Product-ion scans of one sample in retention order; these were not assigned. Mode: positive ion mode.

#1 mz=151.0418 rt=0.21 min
```
- 79.0550|108
- 81.0704|236
- 93.0546|116
- 95.0860|271
- 98.8810|112
- 100.9361|309
- 107.0854|143
- 109.0655|165
- 109.1016|162
- 123.0808|184
- 123.1172|114
- 125.0424|120
- 133.1016|122
- 151.0419|1000
```

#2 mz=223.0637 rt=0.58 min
```
- 204.9273|45
- 207.0333|128
- 223.0636|1000
```

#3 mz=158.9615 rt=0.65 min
```
- 61.0114|1000
- 79.0217|335
- 80.9456|85
- 81.0175|264
- 107.0003|197
- 107.9979|299
- 108.9960|84
- 116.0056|427
- 116.9660|130
- 117.0034|813
- 118.0018|185
- 126.0087|76
- 129.0577|74
- 131.0607|458
- 132.0450|41
```

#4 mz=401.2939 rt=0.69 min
```
- 74.0970|852
- 147.1856|193
- 183.1624|1000
- 223.1054|25
```

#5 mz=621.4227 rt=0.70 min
```
- 74.0971|192
- 147.1854|85
- 183.1624|1000
- 185.1594|222
- 292.2283|89
- 294.2249|70
- 401.2930|32
- 403.2892|46
```

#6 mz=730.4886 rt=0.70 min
```
- 74.0972|133
- 125.9162|26
- 147.1855|78
- 153.0193|24
- 183.1624|1000
- 185.1599|176
- 261.0659|29
- 292.2280|227
- 294.2247|144
- 303.3170|53
- 303.3552|22
- 401.2940|486
- 403.2909|484
- 417.1472|22
- 551.1140|22
```

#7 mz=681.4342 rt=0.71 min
```
- 74.0977|36
- 183.1622|32
- 243.1738|1000
- 245.1684|29
- 352.2394|642
- 353.2440|21
- 354.2361|244
```

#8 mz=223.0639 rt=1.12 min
```
- 121.1010|43
- 207.0323|55
- 223.0636|1000
```

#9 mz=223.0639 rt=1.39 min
```
- 191.9673|57
- 199.9960|44
- 223.0637|1000
```

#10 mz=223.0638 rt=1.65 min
```
- 85.9397|53
- 168.8963|70
- 191.9683|107
- 199.9983|67
- 207.0325|104
- 223.0633|1000
```

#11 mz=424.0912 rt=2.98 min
```
- 176.0523|27
- 195.0510|125
- 202.9998|33
- 218.0160|130
- 237.7584|29
- 303.3129|27
- 338.0485|25
- 424.0915|1000
```

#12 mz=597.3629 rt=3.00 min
```
- 74.0969|272
- 155.0210|52
- 177.1272|52
- 223.9485|91
- 371.2277|230
- 372.8150|55
- 444.3165|1000
```

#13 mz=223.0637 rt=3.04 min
```
- 64.9794|83
- 106.0657|254
- 118.9309|97
- 178.0863|638
- 199.9988|111
- 206.0823|289
- 223.0629|1000
```

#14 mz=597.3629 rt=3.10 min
```
- 74.0971|210
- 193.8882|56
- 195.9859|61
- 328.1349|68
- 371.2277|223
- 373.1670|67
- 444.3163|1000
```

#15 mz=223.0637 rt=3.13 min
```
- 94.9145|104
- 106.0658|155
- 131.9601|119
- 178.0859|353
- 199.9967|228
- 206.0814|169
- 223.0630|1000
```

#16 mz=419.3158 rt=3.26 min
```
- 57.0706|272
- 71.0862|1000
- 85.1018|548
- 127.1485|168
- 142.1216|71
- 149.0233|507
- 167.0334|105
- 179.1559|52
- 217.9948|209
- 250.7628|53
- 300.2047|51
- 303.3140|81
- 303.3491|57
- 318.9388|52
- 337.8884|52
```

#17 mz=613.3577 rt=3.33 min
```
- 74.0969|119
- 133.0855|34
- 255.0391|31
- 291.2142|28
- 415.2539|385
- 460.3115|1000
- 488.3420|312
- 497.5298|30
```

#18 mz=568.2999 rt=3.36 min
```
- 55.9886|62
- 72.0772|68
- 74.0970|1000
- 87.8809|51
- 97.0013|58
- 164.9878|60
- 294.1482|62
- 303.3227|67
- 415.2522|411
- 488.3423|504
```

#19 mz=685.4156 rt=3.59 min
```
- 74.0970|225
- 133.0869|31
- 220.7743|48
- 459.2799|277
- 532.3694|1000
```

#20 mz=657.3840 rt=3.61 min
```
- 56.0362|40
- 74.0970|122
- 133.0855|48
- 177.1118|46
- 224.8804|21
- 459.2793|344
- 504.3376|1000
- 532.3691|317
- 606.1343|20
```

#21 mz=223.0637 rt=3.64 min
```
- 73.0969|128
- 84.1096|169
- 107.0347|123
- 178.0810|145
- 211.7634|153
- 223.0639|1000
```

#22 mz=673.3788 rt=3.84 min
```
- 55.9215|29
- 60.9280|35
- 64.0426|36
- 74.0971|240
- 133.0861|116
- 177.1123|76
- 183.0273|39
- 221.1361|46
- 303.3101|37
- 303.3437|66
- 488.5345|42
- 503.3056|731
- 520.3340|263
- 548.3644|1000
- 576.3950|669
```

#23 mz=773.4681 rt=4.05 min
```
- 74.0970|302
- 133.0858|43
- 149.0944|38
- 177.1127|61
- 232.1448|41
- 303.3360|101
- 412.0807|42
- 431.2381|40
- 547.3323|426
- 620.4222|1000
- 686.9321|42
```

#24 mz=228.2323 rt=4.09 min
```
- 186.9562|36
- 204.9667|252
- 205.0008|38
- 222.9764|111
- 228.2321|1000
```

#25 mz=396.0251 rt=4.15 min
```
- 198.0857|48
- 227.2399|52
- 233.0099|55
- 235.9876|63
- 273.9648|114
- 287.2016|46
- 303.3367|65
- 305.9930|1000
- 337.9814|78
```

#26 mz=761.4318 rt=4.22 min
```
- 74.0971|273
- 89.0603|96
- 133.0863|228
- 177.1128|161
- 221.1374|44
- 230.9301|39
- 303.3171|101
- 303.3504|42
- 591.3580|840
- 608.3852|593
- 636.4164|1000
- 664.4474|938
```

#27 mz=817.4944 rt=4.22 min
```
- 74.0970|306
- 89.9998|21
- 133.0859|77
- 177.1124|44
- 299.0628|23
- 591.3594|348
- 664.3188|42
- 664.4476|1000
- 664.5814|27
```

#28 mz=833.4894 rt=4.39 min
```
- 74.0971|133
- 75.0017|28
- 89.0603|91
- 107.0479|29
- 133.0861|121
- 177.1127|109
- 303.3138|66
- 303.3472|41
- 635.3835|328
- 680.4417|1000
- 708.4730|314
- 747.5532|37
- 748.1645|33
```

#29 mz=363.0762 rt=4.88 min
```
- 55.9351|32
- 161.9609|31
- 168.9826|37
- 197.0136|87
- 198.9916|34
- 208.9772|38
- 215.0241|53
- 218.7844|79
- 223.0507|35
- 224.9711|34
- 226.9875|63
- 227.9960|121
- 240.9678|74
- 243.0191|78
- 244.9978|84
- 246.0065|147
- 253.0029|52
- 254.0110|137
- 256.9976|144
- 258.9773|37
- 270.0059|39
- 271.0143|91
- 272.0220|41
- 280.0620|37
- 284.9926|202
- 289.0283|70
- 303.0564|29
- 305.0338|164
- 319.0507|91
- 320.0587|159
- 331.0492|30
- 333.0658|116
- 335.0883|28
- 337.0600|55
- 338.0685|1000
- 363.0768|149
```

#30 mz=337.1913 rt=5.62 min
```
- 144.0808|589
- 165.0909|56
- 173.1072|183
- 305.1655|96
- 337.1937|1000
```

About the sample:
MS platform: Q Exactive HF
Preparation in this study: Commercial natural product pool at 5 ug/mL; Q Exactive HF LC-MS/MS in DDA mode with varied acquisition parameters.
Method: DDA, NCE 20
Material: commercial natural products pool
Dose: 5 ug/mL
Project: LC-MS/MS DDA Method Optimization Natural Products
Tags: Natural compounds, Parameters, DDA
Repository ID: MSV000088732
